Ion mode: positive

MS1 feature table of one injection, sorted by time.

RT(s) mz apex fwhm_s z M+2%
959 648.648 5.2e1 24 - -
959 662.661 4.3e1 17 - -
959 631.587 2.9e1 4 - -
959 702.703 2.6e1 3 - -
959 498.512 2.4e1 4 - -
959 103.956 2.3e1 7 - -
960 577.539 3.4e1 7 - -
960 499.511 1.4e1 5 - -
960 709.694 1.4e1 5 - -
960 568.589 5.4e1 11 - -
960 548.527 4.4e1 9 - -
960 647.623 3.3e1 5 - -
960 526.547 2.9e1 5 - -
960 665.399 2.0e1 4 - -
960 471.255 1.9e1 3 - -
960 571.625 1.4e1 3 - -
960 212.202 1.2e1 3 - -
961 634.633 5.8e1 5 1 -
961 562.532 5.4e1 6 - -
961 555.573 2.9e1 9 - -
961 508.496 2.9e1 10 - -
961 492.271 2.1e1 5 - -
961 284.184 1.9e1 4 - -
961 493.264 1.9e1 2 - -
961 495.475 1.6e1 5 - -
961 115.969 1.2e1 5 - -
961 310.736 5.1e1 4 - -
961 621.610 4.9e1 12 - -
961 602.574 4.6e1 3 - -
961 182.971 3.8e1 3 - -
961 642.608 2.9e1 7 - -
961 523.521 2.5e1 4 - -
961 714.694 1.8e1 3 - -
961 544.494 1.7e1 5 - -
961 554.444 1.0e1 3 - -
962 243.890 4.5e1 15 - -
962 660.644 4.4e1 10 - -
962 591.568 4.1e1 16 - -
962 101.510 1.5e1 17 - -
962 284.908 1.4e1 5 - -
962 559.513 1.4e1 9 - -
962 744.728 1.3e1 5 - -
962 550.536 6.3e1 18 - -
962 588.553 5.4e1 6 - -
962 540.547 5.1e1 11 - -
962 610.633 4.8e1 9 - -
962 646.633 4.3e1 20 - -
962 565.554 3.6e1 7 - -
962 563.534 3.1e1 6 - -
962 556.578 2.4e1 6 - -
962 102.089 1.6e1 3 - -
963 560.518 4.0e1 5 - -
963 542.576 2.7e1 5 - -
963 688.682 2.5e1 5 - -
963 186.987 2.5e1 4 - -
963 413.281 1.8e1 8 - -
963 655.606 1.7e1 6 - -
963 217.107 1.1e1 8 - -
964 678.680 3.9e1 7 - -
964 656.601 2.9e1 4 - -
964 520.489 2.5e1 4 - -
964 677.671 2.2e1 5 - -
964 494.472 2.2e1 7 - -
964 703.716 1.5e1 5 - -
964 466.420 1.0e1 4 - -
964 662.665 5.1e1 13 - -
964 508.484 3.9e1 14 - -
964 633.617 3.9e1 6 - -
964 658.634 3.8e1 4 - -
964 525.531 2.9e1 6 - -
964 136.029 2.6e1 4 - -
964 547.514 2.3e1 4 - -
964 504.462 1.5e1 6 - -
965 660.653 4.4e1 8 - -
965 103.961 2.6e1 6 - -
965 573.525 2.0e1 4 - -
965 384.353 1.5e1 4 - -
965 517.454 1.1e1 10 - -
965 576.550 5.9e1 4 - -
965 548.518 4.3e1 6 - -
965 630.605 3.7e1 6 - -
965 140.997 3.3e1 10 - -
965 575.541 3.0e1 7 - -
965 551.527 2.9e1 4 - -
965 182.196 2.6e1 7 - -
965 698.654 2.3e1 5 - -
966 692.686 3.9e1 5 - -
966 672.650 2.9e1 7 - -
966 486.496 9.6e0 4 - -
966 146.984 4.1e1 23 - -
966 182.967 3.1e1 13 - -
966 647.634 3.1e1 4 - -
966 112.090 1.6e1 3 - -
967 657.603 1.9e1 13 - -
967 513.544 1.7e1 3 - -
967 149.027 1.1e1 4 - -
967 607.600 4.3e1 5 - -
967 678.688 3.6e1 7 - -
967 520.483 2.8e1 3 - -
967 640.576 2.1e1 4 - -
967 391.296 1.5e1 6 - -
967 734.744 1.4e1 6 - -
968 622.636 5.5e1 4 - -
968 614.577 3.1e1 5 - -
968 100.015 1.6e1 9 - -
968 530.455 1.5e1 3 - -
968 593.580 4.2e1 3 - -
968 551.537 3.5e1 9 - -
968 637.655 2.9e1 9 - -
968 539.545 2.8e1 4 - -
968 625.655 2.5e1 11 - -
968 535.506 2.4e1 8 - -
968 273.171 2.4e1 9 - -
968 525.522 2.1e1 4 - -
968 313.279 1.9e1 5 - -
968 470.474 1.7e1 7 - -
968 518.475 1.3e1 3 - -
969 618.595 6.1e1 5 - -
969 567.562 4.2e1 5 - -
969 549.527 2.7e1 3 - -
969 589.548 2.4e1 4 - -
969 511.506 2.1e1 7 - -
969 927.255 1.2e1 5 - -
969 564.556 6.2e1 6 - -
969 590.572 5.1e1 7 - -
969 607.591 4.1e1 3 - -
969 692.701 4.1e1 4 - -
969 645.609 2.4e1 5 - -
970 563.533 3.6e1 3 - -
970 526.531 3.6e1 5 - -
970 111.523 3.0e1 5 - -
970 339.344 2.5e1 7 - -
970 670.633 2.3e1 6 - -
970 542.558 2.1e1 4 - -
970 509.495 1.8e1 5 - -
970 714.685 1.7e1 5 - -
970 699.643 1.5e1 4 - -
970 471.260 1.1e1 5 - -
970 636.644 5.5e1 36 - -
970 139.991 4.7e1 11 - -
970 644.614 4.4e1 14 - -
970 186.984 2.2e1 10 - -
970 595.473 1.3e1 8 - -
970 170.157 1.2e1 3 - -
970 280.266 1.0e1 3 - -
971 624.653 5.1e1 7 - -
971 250.182 5.0e1 4 - -
971 510.508 4.0e1 4 - -
971 301.298 3.8e1 3 - -
971 595.598 3.7e1 6 - -
971 687.664 2.4e1 8 - -
971 695.690 1.7e1 6 - -
971 554.556 4.6e1 5 - -
971 250.185 4.5e1 6 - -
971 676.667 3.5e1 5 - -
971 674.663 3.2e1 5 - -
971 688.676 2.8e1 3 - -
971 690.686 2.8e1 5 - -
971 498.503 2.5e1 5 - -
971 651.654 2.4e1 5 - -
971 714.672 1.7e1 5 - -
972 616.583 4.5e1 4 - -
972 603.558 3.4e1 7 - -
972 635.620 3.0e1 4 - -
972 694.732 2.9e1 6 - -
972 642.581 2.4e1 4 - -
972 676.679 3.9e1 5 - -
972 706.697 2.3e1 8 - -
973 648.646 4.8e1 4 - -
973 534.505 3.4e1 15 - -
973 600.541 3.1e1 8 - -
973 663.656 2.9e1 7 - -
973 587.534 2.4e1 4 - -
973 701.670 1.8e1 5 - -
973 105.957 1.2e1 5 - -
973 658.631 3.8e1 7 - -
973 560.521 3.2e1 7 - -
973 615.564 2.4e1 3 - -
974 634.631 5.8e1 11 - -
974 582.604 5.7e1 6 - -
974 588.557 3.8e1 5 - -
974 565.560 3.6e1 7 - -
974 647.632 3.1e1 3 - -
974 496.479 2.9e1 6 - -
974 545.492 2.0e1 5 - -
974 542.575 1.9e1 5 - -
974 142.105 1.3e1 5 - -
974 454.447 1.2e1 6 - -
974 620.608 6.2e1 5 - -
974 605.579 4.4e1 6 - -
974 553.555 3.5e1 3 - -
974 494.471 2.2e1 7 - -
974 111.519 2.1e1 5 - -
974 339.356 1.7e1 5 - -
974 742.743 1.2e1 5 - -
974 466.452 1.2e1 4 - -
974 693.747 9.3e0 5 - -
975 572.522 2.2e1 7 - -
975 519.461 1.7e1 6 - -
975 217.112 1.5e1 4 - -
975 453.794 1.4e1 5 - -
975 504.456 1.4e1 8 - -
975 301.156 1.1e1 5 - -
975 632.618 5.3e1 8 - -
975 562.539 4.7e1 5 - -
975 616.595 4.2e1 4 - -
975 593.581 4.1e1 6 - -
975 633.622 3.6e1 5 - -
975 537.520 3.2e1 9 - -
975 520.492 2.8e1 5 - -
975 586.544 2.5e1 4 - -
975 518.480 2.1e1 6 - -
975 507.468 1.7e1 6 - -
975 215.128 1.6e1 4 - -
975 745.723 1.1e1 4 - -
975 735.735 1.1e1 4 - -
976 591.552 4.2e1 5 - -
976 718.712 2.6e1 4 - -
976 616.575 4.4e1 5 - -
976 609.624 3.2e1 5 - -
976 561.520 3.1e1 13 - -
976 103.960 3.1e1 5 - -
976 601.554 2.9e1 5 - -
976 679.689 2.3e1 7 - -
976 544.487 2.1e1 8 - -
976 726.698 1.9e1 3 - -
976 145.957 1.6e1 4 - -
976 705.701 1.6e1 6 - -
976 284.921 1.6e1 5 - -
976 619.437 1.2e1 5 - -
977 618.598 5.8e1 11 - -
977 650.655 4.5e1 11 - -
977 623.651 2.8e1 4 - -
977 521.487 2.3e1 4 - -
977 507.478 2.1e1 4 - -
977 482.470 1.4e1 5 - -
977 524.522 4.6e1 13 - -
977 617.589 3.4e1 3 - -
977 656.617 2.6e1 7 - -
977 406.340 2.4e1 3 - -
977 571.483 1.9e1 6 - -
977 611.645 1.7e1 5 - -
977 481.449 1.2e1 5 - -
978 545.484 2.9e1 4 - -
978 510.497 2.8e1 3 - -
978 740.721 1.2e1 4 - -
978 522.509 3.6e1 6 - -
978 674.667 3.5e1 4 - -
978 690.684 3.2e1 6 - -
978 273.176 2.5e1 7 - -
978 671.622 2.1e1 5 - -
978 531.460 1.6e1 5 - -
978 486.503 1.5e1 6 - -
978 503.443 1.2e1 6 - -
979 648.648 4.5e1 13 - -
979 658.626 3.2e1 4 - -
979 139.989 3.0e1 5 - -
979 102.087 2.7e1 4 - -
979 597.596 1.7e1 5 - -
979 468.460 1.2e1 7 - -
979 619.423 1.0e1 5 - -
979 568.576 5.0e1 7 - -
979 596.608 4.6e1 5 - -
979 605.567 3.1e1 6 - -
979 674.645 3.1e1 4 - -
979 613.538 1.8e1 3 - -
979 724.702 1.8e1 4 - -
979 215.130 1.6e1 6 - -
979 557.601 1.2e1 8 - -
979 149.024 1.1e1 6 - -
980 564.547 5.5e1 7 - -
980 590.571 4.9e1 6 - -
980 648.639 4.6e1 5 - -
980 526.536 4.1e1 5 - -
980 660.635 3.8e1 5 - -
980 157.086 1.4e1 7 - -
980 470.477 1.1e1 5 - -
980 338.348 5.1e1 4 - -
980 630.597 4.3e1 13 - -
980 184.988 4.2e1 6 - -
980 143.961 3.8e1 5 - -
980 619.601 3.1e1 6 - -
980 102.078 1.4e1 4 - -
981 564.556 6.0e1 24 - -
981 635.637 3.5e1 3 - -
981 512.511 3.3e1 9 - -
981 551.530 3.0e1 5 - -
981 482.458 2.5e1 5 - -
981 523.512 2.4e1 6 - -
981 406.331 2.3e1 10 - -
981 684.667 2.2e1 5 - -
981 528.541 1.8e1 4 - -
981 141.958 1.2e1 7 - -
981 577.551 3.9e1 13 - -
981 539.534 2.8e1 4 - -
981 549.519 2.8e1 5 - -
981 716.690 2.3e1 6 - -
981 111.525 1.7e1 4 - -
981 516.455 1.5e1 2 - -
981 170.096 1.2e1 4 - -
982 672.630 3.5e1 5 - -
982 102.129 3.4e1 35 - -
982 561.518 2.6e1 5 - -
982 571.504 2.3e1 4 - -
982 698.641 2.3e1 5 - -
982 583.593 2.1e1 5 - -
982 708.640 2.0e1 5 - -
982 145.961 1.5e1 5 - -
982 726.684 1.5e1 4 - -
982 662.664 5.3e1 9 - -
982 535.498 2.9e1 4 - -
982 700.684 2.4e1 4 - -
982 687.651 2.2e1 7 - -
982 668.599 2.2e1 4 - -
982 500.523 1.1e1 3 - -
983 620.608 5.6e1 5 - -
983 576.546 4.9e1 8 - -
983 536.526 4.2e1 5 - -
983 605.576 3.6e1 4 - -
983 588.551 3.6e1 9 - -
983 614.560 3.1e1 7 - -
983 548.521 3.1e1 9 - -
983 612.166 1.6e1 3 - -
983 514.527 1.2e1 4 - -
983 142.993 1.1e1 8 - -
983 550.543 4.8e1 6 - -
983 102.132 4.1e1 6 - -
983 496.490 2.9e1 4 - -
983 520.494 2.1e1 3 - -
983 655.590 1.6e1 4 - -
983 100.014 1.3e1 4 - -
983 492.452 1.0e1 4 - -
984 538.534 5.3e1 12 - -
984 562.543 4.8e1 4 - -
984 595.605 4.0e1 7 - -
984 540.544 3.7e1 6 - -
984 623.627 3.2e1 4 - -
984 644.615 3.2e1 5 - -
984 534.516 3.0e1 4 - -
984 692.692 2.9e1 8 - -
984 537.504 2.4e1 5 - -
984 601.540 2.3e1 5 - -
984 140.997 1.9e1 8 - -
984 533.492 1.8e1 6 - -
984 687.657 1.6e1 8 - -
984 519.469 1.5e1 6 - -
984 105.957 1.3e1 8 - -
984 486.510 1.0e1 4 - -
984 650.661 4.2e1 6 - -
984 649.650 2.9e1 9 - -
984 136.025 2.8e1 20 - -
984 406.338 2.7e1 6 - -
984 391.290 2.1e1 4 - -
984 613.533 1.9e1 5 - -
984 141.002 1.5e1 4 - -
984 337.324 1.0e1 4 - -
984 393.307 1.0e1 7 - -
985 552.547 5.6e1 6 - -
985 621.608 3.2e1 3 - -
985 556.587 2.8e1 5 - -
985 551.544 2.7e1 5 - -
985 587.539 2.2e1 11 - -
985 124.088 1.6e1 3 - -
985 493.456 1.3e1 18 - -
985 608.617 5.8e1 9 - -
985 567.561 3.8e1 5 - -
985 182.196 2.6e1 4 - -
985 569.471 1.8e1 4 - -
985 157.090 1.2e1 5 - -
985 112.518 1.2e1 6 - -
986 594.601 5.8e1 3 - -
986 273.170 2.6e1 7 - -
986 508.482 2.5e1 4 - -
986 520.477 2.3e1 5 - -
986 527.537 1.3e1 4 - -
986 664.663 4.6e1 3 - -
986 574.543 3.6e1 6 - -
986 139.991 3.1e1 9 - -
986 718.711 2.8e1 4 - -
986 560.519 2.7e1 5 - -
986 535.492 2.4e1 3 - -
986 643.595 2.4e1 7 - -
986 217.108 2.0e1 11 - -
986 625.214 1.9e1 7 - -
987 591.568 4.4e1 10 - -
987 579.566 3.9e1 7 - -
987 563.543 2.9e1 6 - -
987 215.127 1.9e1 3 - -
987 531.446 1.8e1 3 - -
987 639.215 1.5e1 6 - -
987 513.545 1.1e1 3 - -
987 606.591 6.0e1 11 - -
987 578.561 5.5e1 5 - -
987 550.532 4.8e1 21 - -
987 586.542 2.6e1 6 - -
987 570.495 2.2e1 5 - -
987 613.190 2.0e1 4 - -
988 574.534 4.3e1 10 - -
988 621.620 3.5e1 3 - -
988 549.521 2.4e1 4 - -
